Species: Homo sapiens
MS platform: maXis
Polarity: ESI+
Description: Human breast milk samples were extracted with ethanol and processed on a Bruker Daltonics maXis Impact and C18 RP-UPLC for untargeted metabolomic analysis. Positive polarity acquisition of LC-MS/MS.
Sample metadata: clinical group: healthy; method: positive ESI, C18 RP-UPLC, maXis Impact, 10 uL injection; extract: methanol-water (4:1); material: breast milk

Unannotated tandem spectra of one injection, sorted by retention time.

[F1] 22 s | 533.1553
182.034 ... 19%,
191.038 ... 36%,
200.045 ... 23%,
263.061 ... 21%,
272.065 ... 44%,
281.070 ... 20%,
321.048 ... 10%,
344.087 ... 14%,
353.093 ... 42%,
362.097 ... 100%

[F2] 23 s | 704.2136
145.049 ... 6%,
163.060 ... 16%,
272.067 ... 2%,
325.114 ... 6%,
353.091 ... 5%,
362.097 ... 34%,
363.100 ... 2%,
365.106 ... 100%,
366.109 ... 7%

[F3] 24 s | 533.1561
182.033 ... 17%,
191.039 ... 36%,
200.044 ... 17%,
261.029 ... 13%,
263.060 ... 22%,
272.066 ... 43%,
281.071 ... 20%,
321.048 ... 17%,
353.092 ... 46%,
362.097 ... 100%

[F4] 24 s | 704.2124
145.050 ... 6%,
163.061 ... 15%,
272.065 ... 3%,
325.113 ... 6%,
343.123 ... 2%,
353.091 ... 5%,
362.097 ... 34%,
363.100 ... 3%,
365.106 ... 100%,
366.110 ... 6%

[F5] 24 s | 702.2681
145.050 ... 16%,
163.061 ... 54%,
272.067 ... 8%,
281.070 ... 5%,
325.114 ... 24%,
343.125 ... 7%,
353.092 ... 17%,
362.097 ... 100%,
363.103 ... 6%,
365.106 ... 12%

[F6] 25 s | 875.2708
272.066 ... 2%,
353.091 ... 5%,
362.097 ... 100%,
363.097 ... 8%,
364.092 ... 3%,
533.153 ... 12%,
533.656 ... 6%

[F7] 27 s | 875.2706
353.090 ... 5%,
362.097 ... 100%,
363.100 ... 6%,
364.094 ... 2%,
533.156 ... 11%,
533.657 ... 3%

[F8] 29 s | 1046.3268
163.061 ... 6%,
325.113 ... 7%,
343.124 ... 4%,
362.098 ... 100%,
363.098 ... 8%,
364.100 ... 4%,
365.106 ... 16%,
533.153 ... 47%,
533.655 ... 19%,
534.157 ... 5%

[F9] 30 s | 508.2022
103.060 ... 3%,
120.081 ... 100%,
121.084 ... 13%,
131.051 ... 4%,
149.059 ... 11%,
166.086 ... 92%,
167.093 ... 11%,
200.045 ... 4%,
321.051 ... 3%,
365.106 ... 17%

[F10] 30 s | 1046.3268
163.060 ... 5%,
325.113 ... 9%,
343.126 ... 6%,
362.097 ... 100%,
363.100 ... 7%,
365.105 ... 17%,
533.155 ... 42%,
533.656 ... 13%,
534.158 ... 9%,
535.149 ... 3%

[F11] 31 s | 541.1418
145.052 ... 19%,
216.980 ... 26%,
228.977 ... 21%,
234.993 ... 29%,
277.000 ... 100%,
278.004 ... 20%,
295.008 ... 30%,
337.023 ... 34%,
379.034 ... 35%,
397.042 ... 59%

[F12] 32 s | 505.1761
81.035 ... 6%,
85.030 ... 10%,
120.080 ... 100%,
145.049 ... 8%,
149.057 ... 6%,
152.060 ... 5%,
163.056 ... 10%,
166.088 ... 65%,
255.073 ... 6%,
365.116 ... 7%

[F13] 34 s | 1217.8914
325.119 ... 6%,
343.122 ... 11%,
362.097 ... 100%,
363.101 ... 9%,
365.109 ... 15%,
366.140 ... 13%,
533.156 ... 83%,
533.655 ... 32%,
534.162 ... 14%,
704.212 ... 13%

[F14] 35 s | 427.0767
189.009 ... 9%,
195.024 ... 9%,
203.023 ... 11%,
219.016 ... 15%,
237.028 ... 17%,
261.028 ... 60%,
279.038 ... 100%,
280.042 ... 12%,
321.049 ... 15%,
322.046 ... 10%

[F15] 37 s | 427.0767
170.996 ... 23%,
177.007 ... 12%,
185.013 ... 25%,
189.007 ... 34%,
203.021 ... 14%,
219.015 ... 31%,
237.028 ... 36%,
261.028 ... 100%,
279.040 ... 92%,
297.041 ... 21%

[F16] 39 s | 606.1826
144.976 ... 8%,
200.042 ... 9%,
263.062 ... 17%,
264.065 ... 15%,
272.066 ... 26%,
344.084 ... 9%,
353.095 ... 14%,
362.099 ... 100%,
365.099 ... 10%,
435.124 ... 19%

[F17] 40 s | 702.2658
145.049 ... 8%,
163.059 ... 30%,
272.067 ... 10%,
281.073 ... 6%,
325.114 ... 9%,
344.086 ... 6%,
353.092 ... 15%,
362.097 ... 100%,
363.101 ... 10%,
365.106 ... 18%

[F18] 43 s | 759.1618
261.029 ... 27%,
279.039 ... 61%,
321.049 ... 62%,
393.067 ... 15%,
417.049 ... 31%,
435.055 ... 52%,
437.045 ... 16%,
483.105 ... 100%,
484.107 ... 21%,
603.140 ... 29%

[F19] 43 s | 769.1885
261.028 ... 17%,
279.037 ... 41%,
321.052 ... 65%,
365.104 ... 60%,
366.116 ... 21%,
367.114 ... 12%,
427.079 ... 42%,
428.064 ... 13%,
483.101 ... 100%,
603.136 ... 18%

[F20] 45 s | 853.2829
138.051 ... 10%,
186.073 ... 9%,
204.087 ... 33%,
362.093 ... 12%,
365.108 ... 32%,
511.164 ... 100%,
511.215 ... 18%,
512.192 ... 21%,
572.500 ... 9%,
641.098 ... 9%

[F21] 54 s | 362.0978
98.980 ... 49%,
105.032 ... 63%,
146.057 ... 50%,
177.004 ... 51%,
189.005 ... 77%,
191.039 ... 79%,
272.063 ... 67%,
279.040 ... 100%,
285.880 ... 49%,
305.085 ... 68%

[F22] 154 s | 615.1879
177.006 ... 3%,
279.084 ... 2%,
301.075 ... 13%,
302.078 ... 4%,
315.892 ... 3%,
323.049 ... 3%,
337.105 ... 100%,
337.162 ... 2%,
338.105 ... 23%,
339.117 ... 3%

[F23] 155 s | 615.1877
142.952 ... 2%,
279.089 ... 3%,
301.072 ... 14%,
302.076 ... 4%,
337.105 ... 100%,
338.109 ... 20%,
339.110 ... 4%,
366.000 ... 2%,
371.082 ... 2%,
500.566 ... 2%

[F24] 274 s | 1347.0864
268.164 ... 35%,
325.187 ... 100%,
396.225 ... 56%,
509.309 ... 38%,
566.323 ... 24%,
622.393 ... 28%,
679.413 ... 24%,
862.483 ... 40%,
1290.063 ... 28%,
1347.098 ... 41%

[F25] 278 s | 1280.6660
211.146 ... 57%,
226.118 ... 88%,
268.168 ... 77%,
367.233 ... 51%,
410.243 ... 77%,
437.217 ... 47%,
480.314 ... 49%,
1135.607 ... 91%,
1136.105 ... 100%,
1136.611 ... 47%

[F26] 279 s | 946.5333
183.149 ... 78%,
185.166 ... 47%,
205.120 ... 41%,
211.144 ... 40%,
213.159 ... 100%,
226.117 ... 54%,
310.212 ... 46%,
354.175 ... 56%,
453.244 ... 57%,
552.310 ... 58%

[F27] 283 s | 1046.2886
136.075 ... 47%,
183.146 ... 53%,
211.145 ... 75%,
226.118 ... 100%,
245.128 ... 78%,
261.121 ... 44%,
268.163 ... 47%,
340.157 ... 41%,
367.231 ... 43%,
453.247 ... 42%

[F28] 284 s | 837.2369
136.075 ... 42%,
169.097 ... 36%,
183.149 ... 82%,
198.125 ... 41%,
211.146 ... 49%,
217.135 ... 39%,
226.119 ... 100%,
227.104 ... 36%,
233.130 ... 40%,
268.166 ... 43%

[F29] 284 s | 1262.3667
211.143 ... 63%,
226.120 ... 100%,
268.164 ... 53%,
367.233 ... 54%,
437.216 ... 38%,
453.240 ... 34%,
566.326 ... 35%,
1071.554 ... 59%,
1072.063 ... 77%,
1072.557 ... 46%

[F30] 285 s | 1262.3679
211.145 ... 48%,
226.120 ... 59%,
318.146 ... 41%,
410.242 ... 63%,
473.241 ... 55%,
566.328 ... 41%,
578.295 ... 39%,
1071.558 ... 58%,
1072.060 ... 100%,
1072.557 ... 46%

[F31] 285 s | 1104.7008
183.151 ... 39%,
211.144 ... 47%,
217.135 ... 27%,
226.118 ... 100%,
245.128 ... 30%,
340.160 ... 34%,
410.237 ... 33%,
453.245 ... 28%,
1071.557 ... 31%,
1072.059 ... 35%

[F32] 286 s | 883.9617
136.075 ... 42%,
169.099 ... 24%,
183.151 ... 33%,
198.123 ... 23%,
211.144 ... 36%,
226.118 ... 100%,
268.167 ... 29%,
340.168 ... 26%,
410.239 ... 23%,
453.247 ... 26%

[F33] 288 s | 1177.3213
183.149 ... 47%,
211.144 ... 40%,
226.120 ... 100%,
268.165 ... 73%,
318.148 ... 42%,
367.234 ... 43%,
410.240 ... 47%,
465.207 ... 42%,
566.328 ... 46%,
1072.054 ... 42%

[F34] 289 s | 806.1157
136.076 ... 35%,
183.150 ... 46%,
211.144 ... 34%,
226.120 ... 100%,
227.102 ... 27%,
244.166 ... 29%,
268.166 ... 30%,
340.163 ... 35%,
410.242 ... 24%,
776.460 ... 20%

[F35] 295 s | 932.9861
120.082 ... 32%,
169.097 ... 28%,
183.150 ... 71%,
211.142 ... 53%,
217.133 ... 31%,
226.119 ... 100%,
261.124 ... 31%,
268.167 ... 59%,
340.166 ... 30%,
578.291 ... 35%

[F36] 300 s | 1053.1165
183.149 ... 61%,
198.123 ... 25%,
211.145 ... 53%,
226.118 ... 100%,
323.173 ... 23%,
339.201 ... 18%,
354.177 ... 24%,
436.254 ... 27%,
598.303 ... 18%,
624.369 ... 21%

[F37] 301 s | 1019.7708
183.149 ... 38%,
198.123 ... 18%,
211.144 ... 30%,
226.118 ... 100%,
340.188 ... 12%,
354.178 ... 18%,
436.255 ... 20%,
453.242 ... 13%,
507.226 ... 14%,
624.367 ... 14%

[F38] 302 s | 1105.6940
183.148 ... 63%,
198.129 ... 25%,
211.147 ... 45%,
217.137 ... 22%,
226.118 ... 100%,
323.170 ... 39%,
410.238 ... 30%,
422.242 ... 20%,
436.256 ... 38%,
598.295 ... 22%

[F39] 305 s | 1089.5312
129.102 ... 22%,
183.149 ... 51%,
211.143 ... 33%,
226.119 ... 100%,
227.121 ... 18%,
245.130 ... 22%,
323.174 ... 18%,
327.165 ... 17%,
410.237 ... 18%,
436.253 ... 24%

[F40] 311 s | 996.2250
183.149 ... 59%,
211.144 ... 54%,
226.119 ... 100%,
268.128 ... 51%,
286.141 ... 31%,
323.170 ... 41%,
354.180 ... 29%,
381.211 ... 34%,
436.256 ... 29%,
624.369 ... 42%

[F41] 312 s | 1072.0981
183.150 ... 52%,
211.144 ... 58%,
226.119 ... 100%,
323.169 ... 43%,
354.178 ... 32%,
436.254 ... 49%,
511.289 ... 26%,
624.370 ... 37%,
640.369 ... 34%,
753.441 ... 37%

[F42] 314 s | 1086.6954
183.150 ... 59%,
211.144 ... 56%,
226.118 ... 100%,
268.129 ... 45%,
286.140 ... 38%,
354.178 ... 29%,
381.214 ... 37%,
399.224 ... 30%,
436.258 ... 44%,
624.369 ... 28%

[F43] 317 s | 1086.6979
183.150 ... 40%,
211.143 ... 39%,
226.119 ... 100%,
268.128 ... 37%,
286.143 ... 37%,
354.177 ... 22%,
381.213 ... 24%,
436.261 ... 29%,
470.245 ... 20%,
624.372 ... 32%

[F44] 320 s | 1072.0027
183.148 ... 33%,
198.126 ... 22%,
211.144 ... 34%,
226.119 ... 100%,
323.170 ... 24%,
354.179 ... 24%,
436.254 ... 24%,
511.284 ... 27%,
598.307 ... 22%,
624.370 ... 22%

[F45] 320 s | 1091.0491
183.148 ... 45%,
211.145 ... 50%,
212.147 ... 21%,
226.120 ... 100%,
268.170 ... 23%,
323.172 ... 32%,
436.260 ... 30%,
453.241 ... 39%,
511.287 ... 38%,
624.360 ... 22%

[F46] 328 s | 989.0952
183.149 ... 32%,
211.145 ... 26%,
226.120 ... 100%,
226.158 ... 20%,
261.124 ... 20%,
323.168 ... 21%,
354.178 ... 32%,
470.241 ... 24%,
511.287 ... 20%,
753.442 ... 20%

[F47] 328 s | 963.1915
120.082 ... 14%,
183.149 ... 19%,
226.119 ... 100%,
233.129 ... 25%,
297.161 ... 13%,
323.170 ... 17%,
436.244 ... 16%,
453.243 ... 12%,
578.325 ... 13%,
939.543 ... 12%

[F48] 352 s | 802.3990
120.082 ... 6%,
184.075 ... 8%,
220.035 ... 31%,
250.048 ... 8%,
268.062 ... 11%,
337.274 ... 100%,
338.278 ... 40%,
430.114 ... 11%,
437.201 ... 8%,
556.302 ... 21%

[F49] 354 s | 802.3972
183.147 ... 9%,
220.038 ... 28%,
221.045 ... 7%,
250.049 ... 9%,
263.052 ... 7%,
268.059 ... 8%,
337.276 ... 100%,
338.280 ... 21%,
349.944 ... 7%,
588.123 ... 7%

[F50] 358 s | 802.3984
152.072 ... 22%,
294.069 ... 11%,
337.274 ... 100%,
338.276 ... 34%,
538.294 ... 16%,
556.301 ... 82%,
557.300 ... 29%,
586.314 ... 17%,
604.330 ... 13%,
766.373 ... 12%

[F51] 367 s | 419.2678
211.103 ... 13%,
229.110 ... 18%,
230.118 ... 5%,
247.123 ... 66%,
248.123 ... 7%,
265.131 ... 100%,
266.135 ... 11%,
267.138 ... 5%,
283.143 ... 13%,
419.270 ... 4%

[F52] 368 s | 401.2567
211.105 ... 14%,
229.110 ... 14%,
247.122 ... 68%,
248.124 ... 10%,
249.159 ... 16%,
265.133 ... 100%,
266.134 ... 23%,
267.131 ... 6%,
283.145 ... 14%,
327.181 ... 5%

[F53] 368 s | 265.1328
147.027 ... 4%,
172.903 ... 6%,
191.040 ... 4%,
191.976 ... 5%,
211.103 ... 18%,
229.111 ... 39%,
247.086 ... 5%,
247.121 ... 77%,
248.124 ... 6%,
265.132 ... 100%

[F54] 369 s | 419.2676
211.101 ... 25%,
229.112 ... 19%,
247.087 ... 8%,
247.120 ... 74%,
248.122 ... 8%,
265.134 ... 100%,
266.143 ... 9%,
283.142 ... 42%,
339.008 ... 10%,
339.217 ... 8%

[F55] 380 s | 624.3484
337.273 ... 3%,
393.971 ... 7%,
455.985 ... 3%,
475.996 ... 3%,
477.991 ... 5%,
540.004 ... 15%,
541.010 ... 2%,
558.017 ... 5%,
622.029 ... 100%

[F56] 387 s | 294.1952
95.086 ... 6%,
131.003 ... 34%,
132.003 ... 5%,
134.999 ... 6%,
149.011 ... 29%,
167.022 ... 35%,
223.049 ... 13%,
239.131 ... 24%,
257.143 ... 15%,
275.153 ... 100%

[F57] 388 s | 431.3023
131.002 ... 29%,
149.012 ... 37%,
167.022 ... 52%,
203.114 ... 31%,
223.049 ... 100%,
275.153 ... 85%,
293.161 ... 40%,
294.194 ... 40%,
331.180 ... 57%,
349.192 ... 62%

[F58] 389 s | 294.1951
112.030 ... 12%,
131.001 ... 48%,
149.012 ... 58%,
167.023 ... 78%,
185.039 ... 12%,
223.047 ... 22%,
239.132 ... 27%,
257.143 ... 26%,
257.211 ... 11%,
275.154 ... 100%

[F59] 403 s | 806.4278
152.073 ... 17%,
188.095 ... 14%,
341.305 ... 100%,
342.310 ... 23%,
368.148 ... 8%,
542.319 ... 13%,
560.335 ... 97%,
561.337 ... 34%,
562.341 ... 11%,
608.353 ... 9%

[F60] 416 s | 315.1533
105.033 ... 14%,
143.002 ... 8%,
149.062 ... 24%,
239.134 ... 26%,
257.139 ... 11%,
269.084 ... 13%,
275.155 ... 100%,
276.159 ... 22%,
293.162 ... 28%,
294.165 ... 7%

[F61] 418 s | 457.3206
239.133 ... 12%,
257.143 ... 27%,
275.154 ... 100%,
276.156 ... 9%,
277.185 ... 5%,
293.164 ... 41%,
294.165 ... 4%,
311.170 ... 7%

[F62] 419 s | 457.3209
239.130 ... 13%,
241.161 ... 2%,
257.143 ... 18%,
258.147 ... 3%,
275.153 ... 100%,
276.156 ... 11%,
277.185 ... 8%,
293.162 ... 48%,
294.166 ... 5%,
311.178 ... 8%

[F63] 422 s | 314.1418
105.032 ... 16%,
149.059 ... 16%,
150.068 ... 7%,
165.042 ... 12%,
253.090 ... 9%,
257.144 ... 24%,
275.154 ... 100%,
276.160 ... 15%,
293.164 ... 51%,
311.178 ... 8%

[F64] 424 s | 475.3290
212.037 ... 7%,
239.129 ... 14%,
242.061 ... 8%,
257.143 ... 16%,
275.153 ... 100%,
276.156 ... 10%,
291.130 ... 7%,
293.165 ... 50%,
294.164 ... 8%,
341.210 ... 6%

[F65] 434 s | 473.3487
131.002 ... 23%,
149.013 ... 22%,
167.024 ... 34%,
217.126 ... 44%,
223.050 ... 60%,
285.173 ... 29%,
303.183 ... 100%,
322.228 ... 39%,
359.210 ... 53%,
377.221 ... 43%

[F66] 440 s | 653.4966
150.094 ... 4%,
285.247 ... 4%,
303.187 ... 3%,
322.227 ... 4%,
325.236 ... 100%,
326.238 ... 16%,
327.159 ... 3%,
337.104 ... 9%,
351.252 ... 73%,
352.251 ... 13%

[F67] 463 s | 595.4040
191.004 ... 2%,
301.208 ... 2%,
317.180 ... 82%,
318.183 ... 16%,
319.160 ... 3%,
319.180 ... 3%,
329.201 ... 3%,
335.190 ... 100%,
336.195 ... 14%,
337.193 ... 7%

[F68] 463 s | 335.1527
157.020 ... 21%,
167.001 ... 17%,
169.016 ... 17%,
174.992 ... 28%,
176.989 ... 17%,
189.009 ... 22%,
190.998 ... 16%,
215.021 ... 17%,
317.179 ... 100%,
318.186 ... 20%

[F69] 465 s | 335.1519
157.019 ... 20%,
168.984 ... 19%,
170.995 ... 22%,
178.998 ... 16%,
186.989 ... 16%,
189.008 ... 16%,
191.010 ... 20%,
317.180 ... 100%,
318.181 ... 23%,
333.161 ... 19%

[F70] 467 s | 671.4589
317.183 ... 36%,
318.178 ... 9%,
319.201 ... 8%,
320.199 ... 8%,
335.189 ... 100%,
336.203 ... 12%,
337.205 ... 59%,
338.208 ... 11%,
355.216 ... 14%,
393.237 ... 8%

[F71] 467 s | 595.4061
303.194 ... 3%,
317.181 ... 74%,
317.355 ... 2%,
318.183 ... 12%,
319.189 ... 4%,
319.213 ... 3%,
335.138 ... 2%,
335.191 ... 100%,
336.195 ... 21%,
354.194 ... 2%

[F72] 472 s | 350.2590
109.103 ... 19%,
112.033 ... 13%,
121.032 ... 14%,
131.002 ... 15%,
149.013 ... 41%,
167.023 ... 56%,
223.049 ... 54%,
313.208 ... 28%,
331.217 ... 100%,
332.219 ... 21%

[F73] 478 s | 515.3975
167.023 ... 27%,
223.049 ... 50%,
231.142 ... 40%,
295.194 ... 22%,
313.207 ... 43%,
331.217 ... 100%,
350.259 ... 74%,
350.761 ... 32%,
387.244 ... 44%,
405.254 ... 25%

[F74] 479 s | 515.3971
149.012 ... 30%,
167.026 ... 49%,
223.048 ... 81%,
231.144 ... 51%,
295.196 ... 40%,
313.205 ... 31%,
331.217 ... 100%,
350.262 ... 55%,
387.243 ... 79%,
405.254 ... 39%

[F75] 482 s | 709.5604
353.267 ... 100%,
354.270 ... 23%,
355.271 ... 3%,
363.768 ... 3%,
379.284 ... 71%,
380.286 ... 20%

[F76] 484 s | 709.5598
353.268 ... 100%,
354.272 ... 15%,
355.271 ... 3%,
363.276 ... 2%,
377.270 ... 2%,
379.284 ... 98%,
380.287 ... 24%,
381.288 ... 4%

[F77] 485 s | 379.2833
128.987 ... 8%,
174.992 ... 16%,
176.986 ... 11%,
187.003 ... 9%,
189.004 ... 26%,
232.072 ... 10%,
320.201 ... 8%,
335.147 ... 8%,
337.210 ... 8%,
379.284 ... 100%

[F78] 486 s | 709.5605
353.268 ... 44%,
354.272 ... 9%,
379.283 ... 100%,
380.286 ... 21%,
381.288 ... 3%

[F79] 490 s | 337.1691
130.998 ... 55%,
157.016 ... 56%,
170.995 ... 58%,
174.991 ... 89%,
176.988 ... 44%,
183.033 ... 36%,
189.005 ... 100%,
191.003 ... 62%,
199.024 ... 37%,
319.196 ... 68%

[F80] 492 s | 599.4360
319.197 ... 38%,
320.200 ... 3%,
321.228 ... 4%,
337.207 ... 100%,
338.207 ... 20%,
339.233 ... 4%,
355.217 ... 27%,
356.217 ... 7%

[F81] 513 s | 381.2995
116.986 ... 25%,
131.000 ... 29%,
170.996 ... 47%,
174.990 ... 65%,
176.989 ... 28%,
185.011 ... 63%,
189.007 ... 100%,
191.002 ... 28%,
199.027 ... 32%,
203.023 ... 31%

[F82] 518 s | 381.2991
131.002 ... 36%,
157.016 ... 37%,
167.037 ... 32%,
170.994 ... 33%,
174.990 ... 59%,
185.012 ... 64%,
189.007 ... 100%,
199.029 ... 66%,
203.022 ... 53%,
381.300 ... 50%

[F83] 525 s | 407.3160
125.002 ... 21%,
131.001 ... 5%,
184.075 ... 100%,
240.887 ... 5%,
257.094 ... 6%,
262.258 ... 5%,
264.272 ... 64%,
265.278 ... 12%,
308.156 ... 5%,
405.188 ... 5%

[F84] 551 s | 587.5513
184.074 ... 11%,
208.936 ... 8%,
219.102 ... 6%,
262.113 ... 6%,
299.141 ... 19%,
301.142 ... 6%,
423.965 ... 6%,
521.064 ... 6%,
531.278 ... 6%,
587.550 ... 100%

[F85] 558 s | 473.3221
117.961 ... 4%,
249.067 ... 27%,
250.082 ... 4%,
305.132 ... 65%,
306.135 ... 14%,
361.195 ... 100%,
362.196 ... 17%,
363.179 ... 7%,
417.252 ... 19%,
418.265 ... 6%

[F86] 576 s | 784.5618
125.002 ... 3%,
184.074 ... 100%,
185.078 ... 3%,
233.179 ... 2%,
447.290 ... 7%,
505.336 ... 4%,
563.382 ... 5%,
603.537 ... 12%,
621.415 ... 4%,
679.466 ... 3%

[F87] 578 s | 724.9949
87.044 ... 81%,
157.125 ... 90%,
197.113 ... 58%,
319.212 ... 64%,
337.277 ... 67%,
359.205 ... 100%,
475.279 ... 69%,
533.331 ... 68%,
591.366 ... 69%,
649.416 ... 67%

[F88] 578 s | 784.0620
117.091 ... 9%,
184.075 ... 100%,
185.081 ... 4%,
206.143 ... 5%,
233.180 ... 7%,
389.247 ... 5%,
447.298 ... 5%,
564.392 ... 5%,
621.424 ... 4%,
737.503 ... 7%

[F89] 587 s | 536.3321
253.045 ... 69%,
254.045 ... 17%,
282.279 ... 50%,
283.282 ... 19%,
307.107 ... 22%,
309.107 ... 100%,
310.106 ... 19%,
363.172 ... 15%,
365.173 ... 93%,
366.174 ... 14%

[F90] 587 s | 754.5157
117.092 ... 24%,
261.175 ... 20%,
417.245 ... 30%,
473.282 ... 22%,
475.288 ... 100%,
533.344 ... 24%,
591.374 ... 39%,
650.416 ... 23%,
708.463 ... 27%,
733.496 ... 30%

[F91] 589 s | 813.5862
117.092 ... 12%,
184.075 ... 100%,
331.206 ... 9%,
389.257 ... 15%,
447.292 ... 11%,
505.335 ... 9%,
563.376 ... 21%,
621.419 ... 14%,
679.458 ... 11%,
737.518 ... 9%

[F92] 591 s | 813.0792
115.078 ... 11%,
117.093 ... 14%,
175.132 ... 8%,
184.075 ... 100%,
331.208 ... 10%,
447.295 ... 10%,
448.297 ... 11%,
505.331 ... 8%,
563.377 ... 15%,
679.456 ... 11%

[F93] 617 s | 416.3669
123.081 ... 5%,
135.082 ... 7%,
150.072 ... 16%,
151.077 ... 100%,
152.081 ... 18%,
163.078 ... 7%,
164.085 ... 5%,
177.094 ... 12%,
191.107 ... 24%,
416.367 ... 25%

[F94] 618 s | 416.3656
149.096 ... 6%,
150.069 ... 25%,
151.075 ... 100%,
152.084 ... 14%,
161.059 ... 4%,
177.088 ... 7%,
178.096 ... 4%,
191.108 ... 27%,
192.116 ... 8%,
416.364 ... 27%

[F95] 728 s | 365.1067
179.000 ... 10%,
181.052 ... 11%,
189.006 ... 7%,
195.081 ... 8%,
197.045 ... 8%,
209.085 ... 9%,
218.866 ... 11%,
230.891 ... 8%,
236.877 ... 8%,
365.108 ... 100%
